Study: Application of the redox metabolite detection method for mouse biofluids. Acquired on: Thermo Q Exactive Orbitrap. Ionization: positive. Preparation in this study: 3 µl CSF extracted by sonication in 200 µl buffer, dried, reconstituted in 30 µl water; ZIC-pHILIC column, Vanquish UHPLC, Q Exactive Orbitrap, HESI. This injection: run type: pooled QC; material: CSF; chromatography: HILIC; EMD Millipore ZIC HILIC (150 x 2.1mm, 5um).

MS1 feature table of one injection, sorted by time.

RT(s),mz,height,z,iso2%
216,271.063,5.9e4,-,-
216,214.071,5.7e4,-,-
216,167.154,5.2e4,-,-
216,425.287,4.6e4,-,-
216,496.937,3.4e4,-,-
216,187.107,3.3e4,-,-
216,600.467,3.0e4,-,-
216,759.220,3.0e4,-,-
216,217.107,2.3e4,-,-
217,154.061,9.9e4,-,-
217,286.103,7.5e4,-,-
217,186.089,6.5e4,-,-
217,614.482,4.4e4,-,-
217,122.043,3.7e4,-,-
217,101.071,3.7e4,-,-
217,229.235,3.7e4,-,-
217,841.947,3.3e4,-,-
217,183.101,3.3e4,-,-
217,100.039,3.0e4,-,-
217,369.351,2.9e4,-,-
219,289.065,3.1e4,-,-
219,422.383,2.2e4,-,-
220,197.128,2.9e4,-,-
220,211.169,2.7e4,-,-
222,280.104,3.5e4,-,-
222,112.050,3.0e4,-,-
222,372.318,2.3e4,-,-
222,203.143,2.2e4,-,-
223,169.061,5.9e4,-,-
223,211.088,3.8e4,-,-
223,329.159,3.1e4,-,-
223,197.153,2.7e4,-,-
223,169.133,2.3e4,-,-
225,359.108,5.3e4,-,-
225,160.120,2.7e4,-,-
225,175.112,2.2e4,-,-
225,138.055,2.1e4,-,-
226,198.112,2.4e4,-,-
228,471.104,3.4e4,-,-
228,101.060,3.0e4,-,-
228,293.174,2.9e4,-,-
228,332.999,2.5e4,-,-
228,122.096,2.3e4,-,-
229,109.076,4.8e4,-,-
229,114.068,2.9e4,-,-
229,150.055,2.6e4,-,-
229,654.565,2.4e4,-,-
229,229.199,2.3e4,-,-
231,131.034,2.9e4,-,-
231,235.007,2.9e4,-,-
231,445.335,2.2e4,-,-
231,644.492,1.9e4,-,-
232,150.076,5.3e4,-,-
232,151.086,4.3e4,-,-
232,257.065,3.7e4,-,-
232,223.063,2.4e4,-,-
232,120.044,2.4e4,-,-
232,109.101,2.4e4,-,-
232,188.129,2.3e4,-,-
232,127.112,2.3e4,-,-
232,140.118,1.9e4,-,-
234,171.076,9.4e4,-,-
234,168.065,4.2e4,-,-
234,79.021,2.5e4,-,-
235,220.182,3.3e4,-,-
235,139.075,3.0e4,-,-
235,111.055,2.5e4,-,-
235,232.154,2.3e4,-,-
235,288.253,2.3e4,-,-
235,170.092,2.1e4,-,-
237,265.062,4.6e4,-,-
237,257.062,4.1e4,-,-
237,258.073,3.8e4,-,-
237,404.235,3.7e4,-,-
237,179.997,2.4e4,-,-
238,350.071,4.2e4,-,-
238,195.076,3.4e4,-,-
238,171.185,3.0e4,-,-
238,197.153,3.0e4,-,-
238,138.091,2.3e4,-,-
238,445.035,2.1e4,-,-
238,338.341,2.1e4,-,-
238,174.112,1.9e4,-,-
239,414.223,4.1e4,-,-
239,236.059,3.5e4,-,-
239,333.045,3.0e4,-,-
241,488.298,2.4e4,-,-
241,200.201,2.3e4,-,-
241,196.126,2.0e4,-,-
242,396.979,1.0e5,-,-
242,217.081,1.0e5,-,-
242,417.996,8.5e4,-,-
242,103.500,6.3e4,-,-
242,89.997,4.7e4,-,-
242,89.995,3.4e4,-,-
242,243.097,3.2e4,-,-
242,143.154,2.7e4,-,-
242,203.143,2.6e4,-,-
242,154.050,2.3e4,-,-
242,601.521,2.1e4,-,-
244,124.039,4.3e4,-,-
244,378.102,4.1e4,-,-
244,226.097,3.1e4,-,-
244,118.068,3.1e4,-,-
244,759.219,2.5e4,-,-
245,344.116,3.8e4,-,-
245,135.080,3.1e4,-,-
245,367.005,2.8e4,-,-
245,445.106,2.4e4,-,-
245,792.705,1.8e4,-,-
247,329.159,2.8e4,-,-
247,153.127,2.4e4,-,-
248,380.963,5.2e4,-,-
248,181.122,1.8e4,-,-
250,444.031,1.0e5,-,-
250,869.942,5.2e4,-,-
250,413.776,4.8e4,-,-
250,383.994,3.6e4,-,-
250,127.075,3.3e4,-,-
250,448.349,3.1e4,-,-
250,74.060,3.0e4,-,-
250,361.221,3.0e4,-,-
250,269.100,2.6e4,-,-
250,234.097,2.1e4,-,-
250,293.174,1.8e4,-,-
251,830.900,5.4e4,-,-
251,473.319,5.0e4,-,-
251,179.064,3.7e4,-,-
251,155.045,3.0e4,-,-
251,439.380,2.5e4,-,-
253,232.081,4.6e4,-,-
253,144.175,2.2e4,-,-
253,111.055,2.2e4,-,-
254,181.090,7.8e4,-,-
254,252.107,4.4e4,-,-
254,287.087,2.3e4,-,-
254,193.122,2.2e4,-,-
256,327.252,6.0e4,-,-
256,399.980,4.9e4,-,-
256,143.107,3.7e4,-,-
256,490.400,3.1e4,-,-
256,169.122,2.8e4,-,-
257,337.030,9.3e4,-,-
257,459.974,6.1e4,-,-
257,160.133,3.4e4,-,-
257,122.060,2.6e4,-,-
257,242.284,2.6e4,-,-
257,229.086,2.6e4,-,-
257,139.075,2.6e4,-,-
257,109.101,2.2e4,-,-
259,214.091,6.3e4,-,-
259,354.123,4.5e4,-,-
259,400.972,3.9e4,-,-
259,372.318,3.0e4,-,-
259,344.044,2.4e4,-,-
259,260.076,2.3e4,-,-
259,217.107,2.3e4,-,-
259,257.112,2.1e4,-,-
260,161.056,6.7e4,-,-
260,90.548,6.2e4,-,-
260,90.546,4.7e4,-,-
260,516.979,3.3e4,-,-
260,333.299,3.1e4,-,-
260,211.169,3.0e4,-,-
260,220.081,3.0e4,-,-
260,197.153,2.2e4,-,-
260,383.330,2.1e4,-,-
260,90.659,2.1e4,-,-
260,283.164,2.0e4,-,-
261,355.005,8.0e4,-,-
261,782.720,2.6e4,-,-
263,127.039,6.2e4,-,-
263,208.081,4.4e4,-,-
263,185.153,2.3e4,-,-
263,118.086,2.2e4,-,-
263,332.999,2.2e4,-,-
264,250.086,7.9e4,-,-
264,496.938,6.4e4,-,-
264,242.100,3.9e4,-,-
264,823.756,3.8e4,-,-
264,290.086,3.5e4,-,-
264,411.178,2.4e4,-,-
266,202.107,6.4e4,-,-
266,271.092,4.5e4,-,-
266,128.070,2.5e4,-,-
267,437.140,4.4e4,-,-
267,198.112,2.5e4,-,-
267,314.146,2.3e4,-,-
269,174.076,5.8e4,-,-
269,796.736,3.8e4,-,-
269,846.902,2.9e4,-,-
269,126.066,2.8e4,-,-
269,184.097,2.8e4,-,-
269,626.533,2.2e4,-,-
270,136.062,7.9e4,-,-
270,848.768,7.0e4,-,-
270,311.037,4.3e4,-,-
270,332.005,2.8e4,-,-
270,193.122,2.7e4,-,-
270,180.159,2.6e4,-,-
270,240.180,2.4e4,-,-
270,305.171,2.4e4,-,-
270,111.117,2.0e4,-,-
272,852.796,4.0e4,1,-
272,169.122,2.9e4,-,-
272,155.081,2.7e4,-,-
273,928.830,3.6e4,-,-
273,132.102,3.1e4,-,-
275,191.067,5.9e4,-,-
275,466.907,4.6e4,-,-
275,665.465,4.0e4,-,-
275,115.087,3.3e4,-,-
275,838.780,3.0e4,-,-
275,90.091,2.8e4,-,-
275,226.097,2.6e4,-,-
275,159.157,2.6e4,-,-
275,91.054,2.4e4,-,-
275,369.351,2.3e4,-,-
275,212.212,2.2e4,-,-
275,445.119,2.1e4,-,-
276,849.771,4.2e4,-,-
276,766.689,3.3e4,-,-
276,229.235,3.1e4,-,-
276,256.175,2.9e4,-,-
276,116.070,2.4e4,-,-
276,141.051,2.1e4,-,-
278,141.113,1.0e5,-,-
278,173.092,3.9e4,-,-
278,901.802,3.1e4,-,-
278,612.180,2.9e4,-,-
278,122.096,2.8e4,-,-
279,167.045,3.6e4,-,-
279,317.149,3.0e4,-,-
281,252.122,2.9e4,-,-
281,131.085,2.1e4,-,-
282,472.339,7.5e4,-,-
282,488.300,6.4e4,-,-
282,192.086,5.8e4,-,-
282,533.387,4.8e4,-,-
282,123.092,4.5e4,-,-
282,426.209,4.1e4,-,-
282,334.338,3.9e4,-,-
282,768.704,2.9e4,-,-
282,475.012,2.8e4,-,-
282,657.584,2.7e4,-,-
282,795.724,2.5e4,-,-
282,138.091,2.4e4,-,-
284,493.407,4.7e4,-,-
284,308.279,4.2e4,-,-
284,171.029,3.7e4,-,-
284,107.070,2.8e4,-,-
284,345.086,2.3e4,-,-
285,166.072,6.4e4,-,-
285,186.076,4.6e4,-,-
285,362.211,4.0e4,-,-
285,452.394,3.9e4,-,-
285,220.177,3.0e4,-,-
285,425.364,2.5e4,-,-
285,153.127,2.5e4,-,-
287,202.034,4.3e4,-,-
287,601.522,3.4e4,-,-
287,322.258,3.0e4,-,-
287,127.050,2.6e4,-,-
287,115.063,2.5e4,-,-
287,111.117,2.4e4,-,-
288,186.185,3.4e4,-,-
288,862.783,3.3e4,-,-
288,90.547,2.6e4,-,-
290,852.887,6.5e4,-,-
290,438.083,6.3e4,-,-
290,577.413,4.1e4,-,-
290,144.065,4.1e4,-,-
290,864.798,3.9e4,-,-
290,312.227,3.1e4,-,-
290,101.060,3.0e4,-,-
290,91.054,2.5e4,-,-
290,241.082,2.3e4,-,-
291,906.843,5.1e4,-,-
291,400.254,4.7e4,-,-
291,190.050,3.7e4,-,-
291,205.137,3.6e4,-,-
291,214.253,3.5e4,-,-
291,153.091,3.5e4,-,-
291,162.099,3.3e4,-,-
291,198.112,3.3e4,-,-
291,834.752,2.9e4,-,-
291,220.182,2.5e4,-,-
291,277.179,2.4e4,-,-
292,931.850,6.1e4,1,-
292,240.142,5.3e4,-,-
292,140.079,5.2e4,-,-
292,306.300,4.0e4,-,-
292,199.116,3.6e4,-,-
292,172.097,3.5e4,-,-
292,839.912,3.4e4,-,-
292,181.053,3.0e4,-,-
292,155.045,2.8e4,-,-
292,115.075,2.6e4,-,-
292,72.081,2.4e4,-,-
292,240.180,2.3e4,-,-
294,157.061,3.8e4,-,-
294,229.199,3.2e4,-,-
294,658.508,3.1e4,-,-
294,103.054,2.6e4,-,-
294,629.553,2.5e4,-,-
294,223.063,2.4e4,-,-
294,123.080,2.3e4,-,-
294,157.122,2.3e4,-,-
295,241.154,8.1e4,-,-
295,520.436,5.2e4,-,-
295,327.077,5.0e4,-,-
295,305.303,4.2e4,-,-
295,251.046,4.0e4,-,-
295,477.397,3.8e4,-,-
295,752.513,3.6e4,-,-
295,600.467,3.4e4,-,-
295,227.175,3.3e4,-,-
295,118.065,3.0e4,-,-
295,346.310,3.0e4,-,-
295,149.064,2.7e4,-,-
297,150.076,1.0e5,-,-
297,600.519,7.5e4,-,-
297,111.081,7.5e4,-,-
297,684.612,6.6e4,1,-
297,149.060,5.4e4,-,-
297,546.463,5.0e4,-,-
297,326.377,4.3e4,-,-
297,158.090,3.8e4,-,-
297,116.107,3.2e4,-,-
297,211.169,2.9e4,-,-
297,439.381,2.9e4,-,-
297,448.349,2.8e4,-,-
297,197.153,2.5e4,-,-
297,417.103,2.5e4,-,-
298,905.834,7.0e4,-,-
298,824.767,5.1e4,-,-
298,804.942,5.0e4,-,-
298,712.643,4.3e4,-,-
298,496.420,3.3e4,-,-
298,230.113,3.1e4,-,-
298,109.101,2.7e4,-,-
298,75.093,2.6e4,-,-
298,238.180,2.6e4,-,-
298,417.238,2.5e4,-,-
298,445.119,2.4e4,-,-
298,279.180,2.3e4,-,-
300,173.165,6.2e4,-,-
300,242.065,5.4e4,-,-
300,117.102,5.2e4,-,-
300,74.098,5.2e4,-,-
300,851.786,4.2e4,-,-
300,453.074,3.9e4,-,-
300,159.157,3.4e4,-,-
300,838.780,3.3e4,-,-
300,682.596,3.2e4,-,-
300,142.086,2.8e4,-,-
300,464.143,2.2e4,-,-
301,838.912,1.0e5,-,-
301,930.847,9.5e4,-,-
301,878.813,7.1e4,-,-
301,141.066,6.8e4,-,-
301,301.139,6.3e4,-,-
301,242.222,6.0e4,-,-
301,588.446,5.8e4,-,-
301,656.581,5.7e4,-,-
301,432.237,5.2e4,-,-
301,408.971,4.9e4,-,-
301,471.105,4.1e4,-,-
301,140.118,3.9e4,-,-
301,333.299,3.3e4,-,-
301,212.149,3.0e4,-,-
301,410.186,2.9e4,-,-
301,111.055,2.8e4,-,-
301,172.141,2.6e4,-,-
301,540.446,2.5e4,-,-
303,630.048,7.9e4,-,-
303,229.154,7.0e4,-,-
303,319.284,3.6e4,-,-
303,378.357,3.4e4,-,-
303,337.143,3.1e4,-,-
303,165.066,2.6e4,-,-
303,740.674,2.5e4,-,-
303,220.133,2.4e4,-,-
304,422.383,2.8e4,-,-
307,535.265,4.1e4,-,-
307,189.073,3.0e4,-,-
307,90.091,2.6e4,-,-
307,277.237,2.5e4,-,-
307,125.107,2.4e4,-,-
307,212.212,2.2e4,-,-
307,369.351,2.1e4,-,-
309,580.322,5.5e4,-,-
309,708.486,5.1e4,-,-
309,665.465,3.7e4,-,-
309,291.252,3.6e4,-,-
309,837.770,3.5e4,-,-
309,329.159,2.8e4,-,-
309,332.999,2.7e4,-,-
309,286.185,2.7e4,-,-
309,445.333,2.4e4,-,-
